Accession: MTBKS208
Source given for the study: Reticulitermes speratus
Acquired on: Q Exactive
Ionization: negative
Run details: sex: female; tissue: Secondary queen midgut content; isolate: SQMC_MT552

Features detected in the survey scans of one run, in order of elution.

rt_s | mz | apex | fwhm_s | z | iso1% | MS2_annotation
892 | 473.282 | 7.1e4 | 12 | 1 | 35 |
898 | 546.281 | 3.6e4 | 11 | - | - |
900 | 478.293 | 2.7e5 | 15 | 1 | 27 |
908 | 574.276 | 6.1e4 | 8 | - | - |
910 | 506.288 | 4.6e5 | 12 | 1 | 27 |
924 | 257.919 | 5.5e4 | 58 | - | - |
976 | 313.054 | 7.4e4 | 987 | - | - |
980 | 386.841 | 4.8e4 | 17 | - | - |
980 | 274.890 | 3.6e4 | 37 | - | - |
993 | 681.296 | 4.1e5 | 10 | 1 | 36 |
993 | 698.287 | 1.5e5 | 12 | 1 | 40 |
993 | 671.268 | 9.3e4 | 10 | 1 | 35 |
993 | 795.274 | 4.1e4 | 12 | - | - |
993 | 767.241 | 3.7e4 | 10 | - | - |
1005 | 489.277 | 6.6e4 | 10 | - | - |
1026 | 497.396 | 7.4e4 | 8 | - | - |
1076 | 271.007 | 6.4e4 | 904 | - | - |
1090 | 568.362 | 4.1e4 | 17 | - | - |
1093 | 632.393 | 6.6e4 | 48 | 1 | 41 |
1093 | 340.854 | 3.8e4 | 11 | - | - |
1113 | 524.849 | 4.4e4 | 21 | - | - |
1114 | 326.904 | 1.1e5 | 1431 | - | - |
1114 | 480.309 | 9.6e4 | 13 | 1 | 30 |
1114 | 500.208 | 8.7e4 | 9 | - | - |
1114 | 466.816 | 7.3e4 | 11 | - | - |
1114 | 342.877 | 6.6e4 | 144 | - | - |
1114 | 471.254 | 4.3e4 | 8 | - | - |
1114 | 340.836 | 4.1e4 | 14 | - | - |
1155 | 452.374 | 5.7e4 | 10 | - | - |
1179 | 242.176 | 4.3e4 | 14 | - | - |
1200 | 469.780 | 8.8e4 | 9 | - | - |
1200 | 498.785 | 5.1e4 | 7 | - | - |
1200 | 366.905 | 5.1e4 | 10 | - | - |
1200 | 660.711 | 4.3e4 | 11 | - | - |
1200 | 350.858 | 4.1e4 | 7 | - | - |
1212 | 336.859 | 1.6e5 | 8 | - | - |
1212 | 488.808 | 6.1e4 | 8 | - | - |
1212 | 466.816 | 5.9e4 | 6 | - | - |
1212 | 521.773 | 5.3e4 | 10 | - | - |
1212 | 540.822 | 5.1e4 | 18 | - | - |
1212 | 340.836 | 4.9e4 | 8 | - | - |
1212 | 534.804 | 4.3e4 | 12 | 1 | 55 |
1212 | 556.795 | 3.7e4 | 6 | - | - |
1219 | 464.314 | 6.4e4 | 11 | 1 | 20 |
1232 | 524.848 | 3.8e4 | 87 | - | - |
1246 | 242.176 | 1.0e5 | 10 | 1 | 14 |
1285 | 384.161 | 9.6e4 | 14 | 1 | 29 |
1285 | 467.189 | 4.9e4 | 12 | - | - |
1300 | 336.859 | 1.3e5 | 6 | - | - |
1300 | 456.862 | 8.3e4 | 1180 | - | - |
1300 | 466.816 | 5.0e4 | 8 | - | - |
1319 | 657.506 | 6.3e4 | 9 | - | - |
1329 | 410.176 | 4.5e4 | 13 | 1 | 36 |
1329 | 493.205 | 3.9e4 | 11 | - | - |
1338 | 929.358 | 3.6e5 | 10 | 1 | 60 |
1338 | 919.329 | 9.2e4 | 10 | - | - |
1340 | 946.349 | 1.3e5 | 10 | 1 | 51 |
1354 | 465.304 | 7.2e4 | 10 | 1 | 39 |
1360 | 359.974 | 6.0e4 | 68 | - | - |
1360 | 348.859 | 5.8e4 | 7 | - | - |
1360 | 349.868 | 5.1e4 | 7 | - | - |
1360 | 366.906 | 4.8e4 | 23 | - | - |
1473 | 553.458 | 1.9e5 | 10 | 1 | 33 |
1473 | 570.449 | 3.7e4 | 10 | - | - |
1480 | 310.931 | 1.1e5 | 1093 | - | - |
1480 | 466.389 | 3.6e4 | 8 | - | - |
1483 | 433.161 | 4.4e4 | 371 | - | - |
1516 | 336.859 | 3.8e4 | 8 | - | - |
1524 | 352.854 | 3.4e5 | 8 | - | - |
1524 | 348.859 | 9.6e4 | 8 | - | - |
1524 | 239.949 | 9.2e4 | 12 | - | - |
1524 | 436.815 | 8.7e4 | 10 | - | - |
1524 | 299.919 | 8.5e4 | 61 | - | - |
1524 | 366.905 | 8.5e4 | 8 | - | - |
1524 | 309.856 | 6.7e4 | 8 | - | - |
1524 | 356.831 | 6.4e4 | 12 | - | - |
1524 | 416.847 | 6.0e4 | 9 | - | - |
1524 | 247.983 | 5.3e4 | 12 | - | - |
1524 | 350.858 | 4.9e4 | 8 | - | - |
1524 | 482.811 | 4.0e4 | 22 | - | - |
1524 | 232.931 | 3.8e4 | 9 | - | - |
1538 | 494.421 | 3.8e4 | 10 | - | - |
1540 | 412.192 | 1.1e5 | 14 | 1 | 25 |
1540 | 495.221 | 5.8e4 | 12 | 1 | 34 |
1542 | 470.197 | 3.7e4 | 10 | - | - |
1546 | 567.474 | 4.9e4 | 16 | - | - |
1554 | 455.863 | 6.0e4 | 835 | - | - |
1558 | 335.891 | 5.8e4 | 2028 | - | - |
1576 | 508.436 | 1.6e5 | 12 | 1 | 36 |
1589 | 336.858 | 4.6e4 | 6 | - | - |
1598 | 491.263 | 3.8e4 | 37 | - | - |
1619 | 529.268 | 2.4e5 | 24 | 1 | 33 |
1632 | 609.521 | 6.1e4 | 12 | 1 | 50 |
1635 | 249.067 | 4.0e4 | 542 | - | - |
1643 | 411.384 | 5.1e4 | 10 | 1 | 23 |
1643 | 479.167 | 4.3e4 | 143 | 1 | 21 |
1650 | 522.452 | 3.7e4 | 12 | 1 | 32 |
1676 | 564.344 | 1.1e5 | 10 | 1 | 46 |
1676 | 366.905 | 4.8e4 | 13 | - | - |
1724 | 440.889 | 5.7e4 | 720 | - | - |
1733 | 304.914 | 2.3e5 | 1820 | 1 | 9 |
1733 | 596.214 | 6.9e4 | 16 | 1 | 36 |
1735 | 451.291 | 1.5e6 | 16 | 1 | 31 |
1735 | 567.260 | 1.4e5 | 17 | 1 | 37 |
1735 | 441.263 | 8.9e4 | 16 | 1 | 29 |
1737 | 286.970 | 4.5e4 | 512 | - | - |
1741 | 394.891 | 9.8e4 | 1541 | - | - |
1756 | 462.880 | 4.6e4 | 692 | - | - |
1765 | 719.535 | 4.0e4 | 15 | 1 | 52 |
1769 | 857.518 | 6.1e4 | 11 | 1 | 58 |
1786 | 242.943 | 2.2e5 | 1951 | - | - |
1786 | 463.328 | 4.2e4 | 14 | 1 | 36 |
1800 | 615.487 | 7.8e4 | 15 | 1 | 34 |
1804 | 366.905 | 5.9e4 | 6 | - | - |
1804 | 504.803 | 3.9e4 | 20 | - | - |
1804 | 416.846 | 3.8e4 | 8 | - | - |
1804 | 500.785 | 3.7e4 | 14 | - | - |
1807 | 288.937 | 6.7e4 | 1308 | - | - |
1812 | 488.809 | 4.6e4 | 12 | - | - |
1812 | 335.862 | 3.8e4 | 10 | - | - |
1823 | 524.849 | 4.2e4 | 482 | - | - |
1829 | 660.461 | 4.1e4 | 11 | 1 | 52 |
1832 | 833.519 | 4.7e4 | 8 | - | - |
1846 | 307.856 | 8.0e4 | 6 | - | - |
1846 | 465.307 | 6.5e4 | 30 | 1 | 27 |
1846 | 426.839 | 3.8e4 | 47 | - | - |
1851 | 833.518 | 1.2e5 | 10 | 1 | 43 |
1859 | 517.833 | 3.7e4 | 146 | - | - |
1863 | 335.862 | 3.8e4 | 9 | - | - |
1865 | 883.534 | 1.9e5 | 11 | 1 | 53 |
1872 | 859.534 | 6.9e5 | 10 | 1 | 54 | PI 36:3, C45H81O13P [M-H]-
1872 | 745.550 | 1.1e5 | 14 | 1 | 56 |
1872 | 927.521 | 6.0e4 | 10 | 1 | 48 |
1872 | 686.477 | 4.8e4 | 13 | 1 | 48 |
1876 | 800.544 | 3.9e4 | 16 | - | - |
1882 | 675.508 | 4.3e4 | 21 | 1 | 53 |
1884 | 552.463 | 4.1e4 | 10 | - | - |
1893 | 378.918 | 6.4e4 | 742 | - | - |
1895 | 659.513 | 1.2e5 | 31 | 1 | 45 |
1903 | 641.503 | 1.1e5 | 29 | 1 | 46 |
1907 | 826.560 | 7.1e4 | 15 | 1 | 54 |
1911 | 383.353 | 1.7e5 | 13 | 1 | 26 |
1911 | 790.524 | 1.2e5 | 15 | 1 | 40 |
1921 | 352.854 | 3.6e5 | 9 | 1 | 8 |
1921 | 500.784 | 1.5e5 | 8 | - | - |
1921 | 660.709 | 1.2e5 | 10 | - | - |
1921 | 420.841 | 1.2e5 | 14 | 1 | 12 |
1921 | 366.905 | 1.0e5 | 9 | - | - |
1921 | 469.781 | 9.3e4 | 9 | - | - |
1921 | 436.815 | 9.1e4 | 10 | - | - |
1921 | 416.846 | 9.0e4 | 9 | - | - |
1921 | 361.890 | 6.9e4 | 9 | - | - |
1921 | 557.833 | 6.6e4 | 9 | - | - |
1921 | 348.859 | 6.4e4 | 9 | - | - |
1921 | 482.811 | 5.6e4 | 9 | - | - |
1921 | 432.820 | 5.0e4 | 9 | - | - |
1921 | 350.858 | 4.9e4 | 9 | - | - |
1921 | 367.907 | 4.9e4 | 20 | - | - |
1921 | 313.968 | 4.7e4 | 23 | - | - |
1921 | 424.818 | 4.0e4 | 23 | - | - |
1921 | 529.801 | 3.9e4 | 10 | - | - |
1921 | 225.960 | 3.7e4 | 255 | - | - |
1921 | 434.893 | 3.7e4 | 10 | - | - |
1932 | 747.566 | 2.4e5 | 16 | 1 | 47 |
1932 | 815.554 | 3.8e4 | 12 | 1 | 62 |
1937 | 738.508 | 1.8e5 | 12 | 1 | 42 |
1939 | 659.513 | 7.8e4 | 13 | 1 | 43 |
1940 | 632.393 | 4.5e4 | 19 | - | - |
1942 | 776.544 | 1.9e5 | 23 | 1 | 53 |
1942 | 648.388 | 4.2e4 | 18 | - | - |
1944 | 554.478 | 8.0e4 | 11 | 1 | 33 |
1946 | 790.524 | 4.8e4 | 19 | 1 | 57 |
1951 | 673.529 | 4.0e4 | 23 | 1 | 46 |
1953 | 546.840 | 3.6e4 | 239 | - | - |
1954 | 688.492 | 1.7e5 | 11 | 1 | 39 |
1960 | 643.518 | 4.2e5 | 28 | 1 | 40 |
1962 | 711.505 | 5.2e4 | 24 | 1 | 48 |
1962 | 744.562 | 4.9e4 | 18 | 1 | 63 |
1968 | 861.549 | 4.0e5 | 14 | 1 | 52 |
1968 | 493.338 | 7.0e4 | 18 | 1 | 37 |
1968 | 471.837 | 4.7e4 | 263 | - | - |
1970 | 461.288 | 8.5e4 | 21 | 1 | 34 |
1970 | 372.902 | 6.8e4 | 898 | - | - |
1970 | 478.853 | 5.3e4 | 353 | - | - |
1970 | 596.489 | 3.8e4 | 10 | - | - |
1972 | 518.236 | 5.1e5 | 23 | 1 | 34 |
1972 | 568.219 | 1.2e5 | 19 | 1 | 38 |
1972 | 558.190 | 8.3e4 | 19 | 1 | 35 |
1972 | 498.179 | 6.2e4 | 31 | 1 | 37 |
1972 | 456.237 | 5.7e4 | 17 | 1 | 41 |
1972 | 417.321 | 4.9e4 | 17 | 1 | 26 |
1972 | 800.547 | 4.7e4 | 15 | - | - |
1972 | 503.335 | 3.7e4 | 17 | - | - |
1974 | 489.283 | 1.2e6 | 21 | 1 | 28 |
1974 | 508.207 | 3.0e5 | 26 | 1 | 31 |
1974 | 539.265 | 1.4e5 | 17 | 1 | 29 | C31H39O8-
1974 | 532.288 | 6.3e4 | 21 | - | - |
1974 | 533.290 | 4.0e4 | 14 | - | - |
1974 | 801.551 | 4.0e4 | 12 | - | - |
1974 | 516.241 | 3.8e4 | 14 | - | - |
1976 | 688.492 | 3.9e5 | 13 | 1 | 42 |
1976 | 761.582 | 3.7e4 | 15 | - | - |
1979 | 756.480 | 4.9e4 | 13 | - | - |
1981 | 885.549 | 1.6e5 | 13 | 1 | 41 |
1981 | 870.548 | 3.8e4 | 27 | 1 | 55 |
1985 | 802.560 | 3.5e5 | 19 | 1 | 45 |
1985 | 289.885 | 4.6e4 | 73 | - | - |
1985 | 391.852 | 3.7e4 | 147 | - | - |
1987 | 746.579 | 2.0e5 | 13 | 1 | 52 |
1991 | 861.549 | 4.6e5 | 12 | 1 | 54 | PI 36:2, C45H83O13P [M-H]-
1991 | 929.537 | 4.6e4 | 16 | - | - |
1993 | 790.560 | 7.2e4 | 24 | 1 | 66 |
1993 | 852.576 | 5.4e4 | 11 | 1 | 55 |
1993 | 556.494 | 3.9e4 | 7 | - | - |
1996 | 249.978 | 1.5e6 | 7 | 1 | 7 |
1996 | 235.926 | 1.4e6 | 7 | 1 | 4 |
1996 | 352.854 | 4.9e5 | 7 | 1 | 6 |
1996 | 348.859 | 1.8e5 | 7 | - | - |
1996 | 366.905 | 1.4e5 | 7 | - | - |
1996 | 285.909 | 1.4e5 | 515 | - | - |
1996 | 239.949 | 1.3e5 | 7 | - | - |
1996 | 420.841 | 1.3e5 | 7 | - | - |
1996 | 436.815 | 9.4e4 | 7 | - | - |
1996 | 247.983 | 9.2e4 | 7 | - | - |
1996 | 387.876 | 9.0e4 | 966 | - | - |
1996 | 225.897 | 8.8e4 | 7 | - | - |
1996 | 299.919 | 8.5e4 | 10 | - | - |
1996 | 233.931 | 7.9e4 | 7 | - | - |
1996 | 309.856 | 7.8e4 | 12 | - | - |
1996 | 350.858 | 6.7e4 | 7 | - | - |
1996 | 361.889 | 5.5e4 | 7 | - | - |
1996 | 469.780 | 5.1e4 | 12 | - | - |
1996 | 356.831 | 4.8e4 | 20 | - | - |
1996 | 449.846 | 4.7e4 | 131 | - | - |
1996 | 232.931 | 4.5e4 | 7 | - | - |
1996 | 660.709 | 4.4e4 | 10 | - | - |
1996 | 317.965 | 4.4e4 | 7 | - | - |
1996 | 299.960 | 4.3e4 | 41 | - | - |
1996 | 379.936 | 4.2e4 | 290 | - | - |
1996 | 241.946 | 4.0e4 | 7 | - | - |
1996 | 327.955 | 3.7e4 | 20 | - | - |
1999 | 397.368 | 4.7e4 | 18 | 1 | 35 |
2001 | 598.505 | 6.1e4 | 13 | 1 | 42 |
2003 | 770.533 | 6.9e4 | 13 | 1 | 30 |
2005 | 828.575 | 2.6e6 | 9 | 1 | 52 |
2005 | 896.562 | 3.4e5 | 9 | 1 | 57 |
2005 | 912.537 | 2.4e5 | 9 | 1 | 62 |
2005 | 818.546 | 1.2e5 | 9 | 1 | 52 |
2005 | 958.532 | 1.1e5 | 9 | 1 | 33 |
2005 | 657.534 | 9.5e4 | 23 | 1 | 34 |
2005 | 786.529 | 8.9e4 | 58 | 1 | 69 |
2005 | 980.524 | 8.5e4 | 9 | 1 | 75 |
2005 | 964.551 | 6.5e4 | 6 | - | - |
2005 | 645.534 | 6.4e4 | 21 | 1 | 48 |
2005 | 845.565 | 6.2e4 | 9 | - | - |
2005 | 872.603 | 4.0e4 | 6 | - | - |
2009 | 617.499 | 5.1e4 | 10 | 1 | 34 |
2012 | 703.539 | 4.6e4 | 18 | 1 | 47 |
2020 | 714.507 | 2.8e5 | 16 | 1 | 41 |
2021 | 598.505 | 1.1e5 | 14 | 1 | 41 |
2024 | 702.507 | 9.0e4 | 14 | 1 | 45 |
2025 | 773.581 | 1.4e5 | 24 | 1 | 53 |
2025 | 764.523 | 1.2e5 | 13 | 1 | 51 |
2035 | 814.456 | 5.5e4 | 10 | - | - |
2035 | 931.450 | 3.8e4 | 10 | - | - |
2037 | 740.523 | 5.0e6 | 10 | 1 | 48 |
2037 | 808.510 | 5.6e5 | 10 | 1 | 51 |
2037 | 824.484 | 4.5e5 | 10 | 1 | 44 |
2037 | 870.481 | 1.9e5 | 8 | 1 | 38 |
2037 | 892.471 | 1.3e5 | 8 | 1 | 62 |
2037 | 876.498 | 9.6e4 | 8 | - | - |
2037 | 816.576 | 8.7e4 | 18 | 1 | 55 |
2037 | 703.539 | 8.5e4 | 10 | 1 | 48 |
2037 | 798.482 | 7.1e4 | 10 | - | - |
2037 | 886.454 | 6.8e4 | 8 | - | - |
2037 | 938.467 | 6.7e4 | 10 | 1 | 52 |
2037 | 908.444 | 6.2e4 | 8 | - | - |
2037 | 954.440 | 5.6e4 | 14 | - | - |
2037 | 803.519 | 5.2e4 | 12 | - | - |
2037 | 838.495 | 4.8e4 | 8 | - | - |
2037 | 885.455 | 4.6e4 | 10 | - | - |
2037 | 902.499 | 4.2e4 | 8 | - | - |
2037 | 960.458 | 3.8e4 | 10 | - | - |
2039 | 342.052 | 5.3e4 | 256 | - | - |
2039 | 766.538 | 4.0e4 | 14 | - | - |
2041 | 580.494 | 2.7e5 | 10 | 1 | 38 |
2041 | 570.465 | 6.5e4 | 10 | - | - |
2041 | 597.484 | 4.3e4 | 9 | - | - |
2047 | 687.544 | 1.3e5 | 49 | 1 | 42 |
2053 | 631.515 | 3.6e4 | 12 | - | - |
2055 | 669.534 | 1.3e5 | 31 | 1 | 48 |
2061 | 847.570 | 2.8e5 | 13 | 1 | 48 |
2066 | 582.510 | 1.2e5 | 11 | 1 | 33 |
2066 | 728.524 | 9.0e4 | 15 | 1 | 57 |
2066 | 778.560 | 5.9e4 | 17 | 1 | 52 |
2070 | 612.521 | 4.5e4 | 17 | 1 | 43 |
2078 | 775.597 | 1.4e5 | 24 | 1 | 41 |
2078 | 411.384 | 1.1e5 | 14 | 1 | 33 |
2080 | 863.565 | 1.9e5 | 11 | 1 | 52 |
2080 | 581.372 | 1.2e5 | 10 | 1 | 44 |
2080 | 794.547 | 7.7e4 | 14 | 1 | 46 |
2080 | 934.533 | 5.9e4 | 12 | 1 | 56 |
2082 | 804.575 | 1.6e6 | 14 | 1 | 50 |
2082 | 872.563 | 2.2e5 | 14 | 1 | 39 |
2082 | 888.537 | 1.5e5 | 12 | 1 | 43 |
2082 | 956.523 | 4.7e4 | 10 | 1 | 46 |
2090 | 523.330 | 3.7e4 | 14 | 1 | 38 |
2092 | 716.523 | 3.1e5 | 10 | 1 | 37 |
2094 | 612.520 | 4.1e4 | 12 | - | - |
2096 | 582.510 | 4.1e5 | 12 | 1 | 38 |
2096 | 572.481 | 7.2e4 | 20 | 1 | 39 |
2096 | 690.507 | 4.4e4 | 12 | 1 | 39 |
2098 | 820.562 | 1.3e5 | 14 | 1 | 61 |
2098 | 960.548 | 8.6e4 | 19 | 1 | 61 |
2098 | 982.540 | 8.1e4 | 19 | 1 | 53 |
2098 | 966.565 | 5.3e4 | 17 | 1 | 39 |
2098 | 874.616 | 3.8e4 | 14 | - | - |
2100 | 830.591 | 3.6e6 | 14 | 1 | 53 | PC 36:2, C44H84NO8P [M+HCOO]-
2100 | 898.578 | 3.6e5 | 17 | 1 | 50 |
2100 | 914.552 | 2.6e5 | 19 | 1 | 57 |
2100 | 847.581 | 7.5e4 | 14 | 1 | 38 |
2100 | 882.555 | 5.4e4 | 12 | - | - |
2104 | 624.520 | 3.6e4 | 15 | 1 | 49 |
2106 | 671.549 | 2.4e5 | 29 | 1 | 42 |
2106 | 750.543 | 6.6e4 | 9 | - | - |
2106 | 724.528 | 5.9e4 | 11 | 1 | 41 |
2113 | 716.523 | 1.6e6 | 13 | 1 | 43 |
2113 | 784.511 | 1.5e5 | 13 | 1 | 53 |
2113 | 846.480 | 3.9e4 | 13 | - | - |
2115 | 800.485 | 1.3e5 | 15 | 1 | 43 |
2115 | 788.544 | 1.1e5 | 58 | - | - |
2117 | 789.613 | 3.7e4 | 10 | - | - |
2119 | 726.544 | 9.6e4 | 12 | 1 | 41 |
2123 | 818.591 | 3.0e5 | 13 | 1 | 50 |
2127 | 801.500 | 5.6e4 | 15 | - | - |
2129 | 742.538 | 1.2e7 | 11 | 1 | 49 |
2129 | 810.526 | 1.0e6 | 15 | 1 | 48 |
2129 | 826.499 | 7.8e5 | 15 | 1 | 42 |
2129 | 872.496 | 2.8e5 | 15 | 1 | 55 |
2129 | 878.514 | 1.1e5 | 17 | 1 | 60 |
2129 | 888.471 | 1.0e5 | 11 | 1 | 34 |
2129 | 805.535 | 9.5e4 | 15 | 1 | 35 |
2129 | 887.468 | 8.2e4 | 17 | - | - |
2129 | 842.463 | 7.6e4 | 13 | 1 | 54 |
2129 | 816.471 | 7.5e4 | 17 | 1 | 57 |
2129 | 910.461 | 7.2e4 | 17 | 1 | 54 |
2129 | 933.466 | 6.6e4 | 15 | 1 | 44 |
2129 | 904.514 | 5.5e4 | 15 | - | - |
2129 | 947.516 | 5.0e4 | 11 | - | - |
2129 | 660.708 | 4.9e4 | 12 | - | - |
2129 | 856.519 | 4.5e4 | 15 | - | - |
2129 | 280.983 | 4.0e4 | 30 | - | - |
2129 | 557.832 | 3.9e4 | 17 | - | - |
2132 | 894.487 | 1.9e5 | 17 | 1 | 37 |
2132 | 940.483 | 8.7e4 | 17 | 1 | 66 |
2132 | 840.507 | 8.7e4 | 13 | 1 | 51 |
2132 | 956.457 | 7.8e4 | 17 | 1 | 44 |
2132 | 1017.428 | 5.7e4 | 13 | - | - |
2132 | 962.474 | 4.6e4 | 17 | 1 | 48 |
2132 | 1001.453 | 4.2e4 | 17 | 1 | 53 |
2132 | 876.519 | 3.8e4 | 10 | - | - |
2136 | 584.526 | 7.0e4 | 17 | 1 | 30 |
2138 | 581.526 | 1.4e5 | 13 | 1 | 36 |
2138 | 596.525 | 6.3e4 | 17 | 1 | 47 |
2138 | 789.547 | 5.9e4 | 46 | - | - |
2140 | 766.539 | 1.6e5 | 12 | 1 | 39 |
2140 | 626.536 | 1.5e5 | 14 | 1 | 46 |
2140 | 616.507 | 5.1e4 | 12 | - | - |
2144 | 849.586 | 5.9e4 | 12 | 1 | 49 |
2150 | 801.612 | 1.0e5 | 16 | 1 | 43 |
2152 | 730.539 | 2.3e5 | 14 | 1 | 52 | PE 35:1, C40H78NO8P [M-H]-
2154 | 320.886 | 4.1e4 | 121 | - | - |
2154 | 685.565 | 3.8e4 | 35 | - | - |
2162 | 626.536 | 1.9e5 | 12 | 1 | 45 |
2162 | 616.507 | 5.4e4 | 12 | 1 | 32 |
2162 | 286.970 | 3.5e4 | 387 | - | - |
2176 | 730.539 | 2.2e5 | 13 | 1 | 51 |
2181 | 608.526 | 1.5e5 | 21 | 1 | 42 |
2181 | 700.529 | 5.7e4 | 11 | 1 | 43 |
2181 | 697.565 | 5.4e4 | 21 | 1 | 44 |
2181 | 469.781 | 4.5e4 | 8 | - | - |
2181 | 557.833 | 3.7e4 | 10 | - | - |
2189 | 756.555 | 5.3e4 | 14 | 1 | 50 |
2193 | 806.591 | 6.8e4 | 16 | 1 | 49 |
2195 | 726.545 | 7.2e4 | 12 | - | - |
2195 | 524.849 | 3.6e4 | 94 | - | - |
2197 | 440.888 | 4.1e4 | 76 | - | - |
2199 | 610.541 | 1.2e5 | 14 | 1 | 43 |
2199 | 469.781 | 4.5e4 | 8 | - | - |
2199 | 500.784 | 4.4e4 | 10 | - | - |
2199 | 702.544 | 3.8e4 | 16 | 1 | 42 |
2201 | 750.544 | 1.0e5 | 12 | 1 | 38 |
2201 | 371.901 | 3.8e4 | 348 | - | - |
2201 | 816.613 | 3.8e4 | 16 | 1 | 52 |
2201 | 640.552 | 3.7e4 | 14 | 1 | 41 |
2205 | 822.578 | 5.4e4 | 17 | 1 | 53 |
2205 | 729.562 | 5.0e4 | 10 | - | - |
2205 | 984.556 | 4.0e4 | 17 | 1 | 49 |
2207 | 832.607 | 1.4e6 | 17 | 1 | 47 |
2207 | 900.594 | 1.6e5 | 17 | 1 | 47 |
